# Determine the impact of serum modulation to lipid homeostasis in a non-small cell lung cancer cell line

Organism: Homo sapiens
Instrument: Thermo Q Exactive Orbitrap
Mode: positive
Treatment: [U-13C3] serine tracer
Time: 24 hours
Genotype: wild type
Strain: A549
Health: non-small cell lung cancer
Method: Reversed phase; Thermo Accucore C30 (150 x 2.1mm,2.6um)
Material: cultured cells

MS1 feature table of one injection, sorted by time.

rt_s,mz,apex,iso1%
957,524.540,1.6e5,39
957,354.372,8.1e4,-
957,496.508,3.6e5,36
957,760.462,8.0e4,-
958,791.307,3.8e5,32
958,823.297,1.7e5,34
958,774.280,1.7e5,36
958,819.338,1.4e5,43
958,851.327,1.1e5,-
958,636.496,1.6e5,40
958,796.263,7.7e4,-
959,702.505,5.2e5,42
960,612.556,4.8e5,39
960,647.421,3.6e5,40
960,717.553,1.3e5,49
960,726.485,1.5e5,40
960,758.285,8.9e4,-
961,793.323,9.7e4,-
963,512.504,8.8e4,-
964,662.511,1.5e5,51
964,594.581,1.1e5,42
964,566.456,8.2e4,-
964,566.552,1.7e5,40
964,549.524,1.1e5,36
964,630.331,8.9e4,-
965,750.563,3.4e5,45
965,526.519,2.2e5,-
965,508.188,1.5e5,-
965,554.551,1.4e5,29
965,509.492,9.4e4,-
965,690.506,8.9e4,52
965,888.573,8.8e4,59
966,531.474,1.4e5,42
967,812.543,5.1e5,43
967,817.497,1.4e5,59
968,638.571,2.4e5,45
969,313.273,8.3e4,-
969,712.526,9.2e4,47
970,668.464,8.8e4,-
971,492.440,2.5e5,28
972,596.560,1.1e5,42
972,736.490,8.6e4,54
973,806.555,4.0e5,44
973,340.357,2.3e5,22
974,774.280,5.4e5,31
974,843.514,4.5e5,49
974,339.289,2.0e5,30
974,821.532,1.6e5,58
975,796.262,3.1e5,29
975,385.273,2.3e5,28
975,776.579,2.2e5,45
975,865.495,2.1e5,45
976,776.296,4.0e5,27
976,819.338,3.8e5,34
976,758.285,1.7e5,37
976,821.354,1.4e5,39
976,798.278,1.8e5,28
977,728.521,4.8e5,45
977,779.541,4.2e5,-
978,804.610,1.4e5,44
979,1356.798,1.9e5,-
979,711.875,1.2e5,71
980,1378.780,2.9e5,78
980,716.462,9.6e4,48
980,730.528,1.3e5,-
980,413.120,9.3e4,-
980,768.475,7.9e4,-
981,750.563,5.4e5,41
981,758.446,1.2e5,33
981,1357.801,1.2e5,-
981,891.300,8.6e4,-
982,785.465,8.8e4,-
983,738.484,9.9e4,51
983,744.259,4.4e5,-
983,544.457,8.9e4,-
984,664.586,1.0e5,-
985,745.260,2.8e5,71
985,1175.700,9.4e4,-
985,795.551,8.5e4,-
985,540.534,7.7e4,-
985,1153.718,1.4e5,69
985,434.169,9.1e4,-
986,826.535,1.2e5,52
987,516.425,2.6e5,-
987,1170.745,1.1e5,60
987,864.573,9.2e4,49
987,744.562,8.6e4,-
987,766.538,8.0e4,-
987,790.557,7.7e4,-
987,709.608,1.2e5,-
987,248.058,9.1e4,-
987,791.527,7.7e4,-
988,854.568,3.4e5,56
988,742.477,1.5e5,44
988,781.498,1.0e5,-
988,832.570,9.9e4,-
988,521.381,9.3e4,-
989,716.521,2.0e5,-
989,429.088,1.3e5,-
990,952.300,1.9e5,83
990,794.491,1.1e5,-
991,891.301,9.3e4,-
991,577.469,8.8e4,-
991,626.572,1.3e5,40
992,553.390,4.7e5,37
992,634.480,3.4e5,-
992,350.326,1.1e5,-
992,651.515,1.1e5,-
992,717.524,8.0e4,-
994,576.464,2.4e5,-
994,532.410,4.0e5,-
994,642.628,1.1e5,51
994,451.450,7.8e4,-
995,760.200,5.3e5,-
995,729.543,5.0e5,-
995,540.503,3.3e5,43
995,650.511,2.4e5,-
995,734.498,1.8e5,39
995,624.592,1.2e5,-
995,635.483,1.2e5,-
995,271.115,1.0e5,-
995,880.584,7.7e4,72
995,762.198,2.5e5,-
997,742.618,1.4e5,43
997,367.376,1.2e5,-
997,776.519,1.1e5,-
997,761.200,3.4e5,-
997,569.382,8.7e4,-
998,762.505,1.4e5,52
998,652.588,8.2e4,-
998,784.462,1.7e5,-
998,763.198,1.2e5,-
999,564.430,1.5e5,-
999,811.481,1.3e5,-
1000,707.529,3.7e5,12
1000,708.553,2.4e5,40
1000,662.475,1.0e5,58
1001,676.527,2.3e5,37
1001,794.554,1.5e5,44
1001,735.571,8.5e4,-
1001,366.372,4.8e5,-
1001,720.553,4.2e5,43
1001,340.357,3.7e5,21
1001,388.354,7.9e4,-
1002,700.234,1.7e5,-
1002,384.193,7.7e4,-
1002,1375.841,1.4e5,87
1002,609.468,1.1e5,-
1002,743.541,8.0e4,-
1002,820.570,7.8e4,-
1003,830.569,3.6e5,66
1003,798.277,2.2e5,39
1004,326.128,1.3e5,-
1004,608.464,3.6e5,-
1004,776.296,3.5e5,30
1004,742.537,1.6e5,-
1004,793.323,1.3e5,-
1004,513.536,1.3e5,-
1004,758.285,1.2e5,41
1004,891.301,1.1e5,-
1004,701.235,1.0e5,-
1005,819.337,1.3e5,-
1005,372.100,1.3e5,-
1005,821.353,1.0e5,-
1005,877.634,6.2e5,52
1005,774.280,4.2e5,27
1005,791.307,3.2e5,31
1005,796.262,2.2e5,32
1005,768.493,1.1e5,-
1005,923.290,1.1e5,-
1005,854.646,1.1e5,-
1005,699.540,9.5e4,-
1006,837.641,1.5e5,45
1006,712.491,1.1e5,-
1007,688.491,3.9e5,38
1007,820.506,8.1e4,-
1008,341.099,1.8e5,-
1008,810.478,1.3e5,-
1008,630.331,9.7e4,-
1009,663.417,3.5e5,44
1009,742.618,1.2e5,50
1009,740.499,8.7e4,-
1011,856.585,2.3e5,52
1011,852.558,9.4e4,-
1011,766.559,8.0e4,-
1011,876.558,2.3e5,48
1011,840.574,9.8e4,57
1012,711.540,6.0e5,40
1012,881.514,8.0e4,-
1012,760.488,8.7e4,62
1013,792.553,1.4e5,51
1013,769.497,9.9e4,-
1015,902.575,5.0e5,51
1015,714.504,2.8e5,-
1016,722.567,2.6e5,-
1016,907.529,1.3e5,45
1016,368.388,8.1e4,-
1017,625.518,1.5e5,-
1017,632.277,8.2e4,-
1018,586.437,4.9e5,41
